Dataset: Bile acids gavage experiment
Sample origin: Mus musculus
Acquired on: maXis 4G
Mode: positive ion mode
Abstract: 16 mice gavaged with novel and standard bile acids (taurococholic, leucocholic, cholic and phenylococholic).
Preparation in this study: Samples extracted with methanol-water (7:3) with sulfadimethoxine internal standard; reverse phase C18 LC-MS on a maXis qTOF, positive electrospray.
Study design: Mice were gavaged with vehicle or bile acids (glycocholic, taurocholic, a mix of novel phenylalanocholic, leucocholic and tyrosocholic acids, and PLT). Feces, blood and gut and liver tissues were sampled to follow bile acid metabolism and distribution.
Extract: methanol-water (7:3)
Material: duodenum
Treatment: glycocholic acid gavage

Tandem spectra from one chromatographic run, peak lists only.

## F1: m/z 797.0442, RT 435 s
104.1075|17,184.0716|9,487.2750|9,
488.2757|2,506.3553|2,524.3682|99,
525.3699|29,526.3764|7,546.3495|100,
547.3538|29,548.3614|5

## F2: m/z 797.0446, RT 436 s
104.1077|13,184.0714|6,487.2757|8,
488.2816|3,506.3622|3,524.3673|85,
525.3722|23,526.3685|4,546.3480|100,
547.3539|24,548.3591|5

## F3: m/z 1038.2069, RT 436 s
104.1103|5,508.3330|4,509.3401|2,
524.2968|3,524.3671|100,525.3717|44,
526.3804|25,527.3837|3,538.3639|2,
546.2645|4,546.3500|84,547.3501|24,
548.3527|4,1027.6711|3

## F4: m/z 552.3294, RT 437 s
104.1078|12,140.0692|8,184.0722|100,
185.0764|9,240.0928|3,300.0218|4,
302.0116|4,314.0329|4,341.2981|6,
342.3057|3,506.3554|6,524.3669|14,
525.3788|5,550.3751|6

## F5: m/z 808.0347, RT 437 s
86.0951|3,104.1078|18,184.0715|24,
487.2719|10,524.3687|16,525.3776|4,
546.3499|100,547.3562|25,548.3571|7,
623.4990|2

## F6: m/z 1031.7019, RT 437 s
104.1080|10,184.0742|5,487.2767|4,
508.3395|3,524.3682|100,525.3710|29,
526.3731|3,546.3512|50,547.3552|20,
548.3535|3

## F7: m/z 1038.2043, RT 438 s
341.2991|7,342.3071|8,508.3423|4,
509.3433|4,522.3431|3,524.3685|100,
525.3764|27,526.3215|5,526.3694|9,
527.3190|7,527.3751|5,546.3533|47,
547.3599|15,590.2786|4

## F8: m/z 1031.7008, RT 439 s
104.1079|9,184.0725|11,341.2999|4,
487.2805|7,506.3535|3,508.3341|5,
524.3069|4,524.3701|100,525.3707|28,
526.3774|4,546.3513|56,547.3557|20,
548.2960|4,548.3605|5

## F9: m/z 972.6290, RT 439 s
104.1070|6,184.0753|16,313.2697|5,
314.2776|2,341.3035|12,342.3043|3,
490.3260|2,504.3037|2,524.3688|100,
525.3706|24,526.2908|3,526.3732|7,
546.3463|9,547.3559|3

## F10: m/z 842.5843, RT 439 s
104.1070|22,105.1077|3,185.0740|4,
207.1322|2,245.0382|3,341.3220|3,
445.0903|3,487.2762|24,488.2802|8,
490.3348|4,493.2189|2,546.3493|100,
547.3531|28,660.2534|3

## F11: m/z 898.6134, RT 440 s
104.1079|15,487.2769|18,488.2789|5,
546.3514|100,547.3544|32,548.3553|5

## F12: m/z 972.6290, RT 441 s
104.1096|7,184.0720|10,341.3018|21,
466.3201|8,506.3618|4,507.2748|5,
508.2815|4,508.3391|4,524.3674|100,
525.3735|26,526.3168|6,526.3793|5,
547.3466|3,572.3676|5

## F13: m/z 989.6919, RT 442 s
104.1079|9,184.0733|8,341.3001|6,
466.3273|30,467.3321|6,468.3400|2,
524.3686|100,525.3715|34,526.3160|4,
526.3730|7,546.3530|11

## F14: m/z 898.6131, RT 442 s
104.1075|24,169.0309|3,207.9978|2,
337.2695|4,487.2773|19,488.2834|4,
546.3496|100,547.3519|27,548.2935|5,
548.3573|4,572.3713|2

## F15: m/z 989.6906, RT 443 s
104.1071|7,184.0730|9,312.3222|3,
341.3055|11,342.3050|4,448.3119|4,
466.3260|61,467.3303|10,524.3682|100,
525.3724|32,526.3047|5,527.3179|3,
546.3521|11,547.3550|4

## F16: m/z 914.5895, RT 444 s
155.0112|6,169.0284|4,184.0753|4,
293.2120|3,294.3116|9,312.3294|12,
337.2730|6,341.3061|3,423.2874|5,
448.3240|6,466.3281|100,467.3270|31,
468.3350|14,487.2856|3

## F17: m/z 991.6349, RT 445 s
104.1062|10,260.0615|5,294.3109|7,
341.3029|24,466.3258|100,467.3322|31,
468.3442|9,471.2662|7,524.3680|78,
525.3767|21,526.3087|12,546.3539|33,
548.2910|7,572.3682|5

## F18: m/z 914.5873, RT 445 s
169.0219|7,312.3236|9,314.2747|9,
337.2740|17,341.3065|9,448.3260|10,
466.3289|100,467.2987|11,467.3268|20,
468.3210|10,471.2255|8,489.1987|7,
493.2278|10,560.3759|7

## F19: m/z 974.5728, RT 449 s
88.0377|9,106.0508|21,173.0202|7,
260.0500|12,341.3012|100,342.3065|25,
354.3004|9,421.2685|36,422.2843|7,
508.2994|28,509.3029|9,526.3130|89,
527.3177|21,528.3185|9

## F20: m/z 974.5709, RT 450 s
88.0396|5,106.0506|18,155.0077|7,
173.0187|6,260.0468|12,341.3004|100,
342.3066|17,354.2940|12,421.2700|37,
422.2666|10,508.3007|26,524.3652|8,
526.3124|64,527.3179|16

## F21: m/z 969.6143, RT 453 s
88.0423|5,106.0511|18,155.0041|5,
186.0168|6,260.0508|9,341.3023|100,
342.3051|20,354.2932|5,421.2686|38,
422.2731|9,508.3019|23,509.3076|9,
526.3127|53,527.3171|8

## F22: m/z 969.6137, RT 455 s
106.0520|19,260.0471|6,267.2610|5,
341.3035|100,342.3069|22,354.3025|10,
421.2676|23,422.2666|7,508.3010|18,
509.3021|4,524.3616|3,526.3090|50,
527.3199|9,922.0327|3

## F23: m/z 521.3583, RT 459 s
104.1082|24,155.0082|15,184.0717|100,
219.2121|7,220.2123|7,231.0148|8,
255.2363|6,311.2583|17,339.2867|11,
341.2993|44,385.1841|20,387.1787|15,
459.2477|7,506.3595|7

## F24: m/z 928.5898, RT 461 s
106.0487|8,155.0102|7,173.0213|6,
260.0536|9,341.3024|100,342.3055|20,
354.2942|5,421.2707|29,422.2707|8,
508.3053|21,509.2943|8,526.3096|44,
527.3088|10,528.3108|5

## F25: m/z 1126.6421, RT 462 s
88.0417|8,106.0523|17,260.0517|15,
341.3047|63,342.3006|10,343.3179|6,
351.2430|7,421.2669|14,422.2715|6,
508.2987|26,509.3034|6,526.3120|100,
527.3123|24,528.3137|6

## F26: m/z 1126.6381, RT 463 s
106.0485|6,341.2644|5,341.3017|30,
342.2659|3,342.3037|7,354.2943|7,
421.2687|11,422.2897|3,425.2703|4,
508.3009|36,509.3129|4,526.3105|100,
527.3177|26,725.5356|6

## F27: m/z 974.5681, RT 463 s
106.0512|11,341.3028|44,342.3081|7,
421.2655|24,465.2370|19,483.2415|19,
484.2406|12,508.2928|18,526.3098|38,
527.3140|15,548.2986|8,570.2755|100,
571.2812|28,645.3123|7

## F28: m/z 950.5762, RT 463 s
104.1079|3,207.9977|4,341.2967|4,
421.2698|3,425.2621|8,443.2486|6,
461.2584|12,526.3071|6,548.2315|6,
548.2897|100,548.3576|3,549.2947|37,
550.2951|4,623.3090|5

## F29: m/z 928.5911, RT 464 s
88.0394|4,106.0510|18,155.0086|6,
260.0516|8,341.3029|100,342.3049|22,
354.2968|9,421.2689|38,422.2727|7,
508.3004|22,509.3067|6,526.3108|49,
527.3174|12,548.2936|5

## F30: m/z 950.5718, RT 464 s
106.0525|4,207.9969|13,341.2997|8,
425.2685|5,443.2552|5,461.2581|10,
508.3094|4,526.3083|7,531.2806|3,
546.3604|5,548.2944|100,549.2925|26,
550.3026|6,570.2696|5
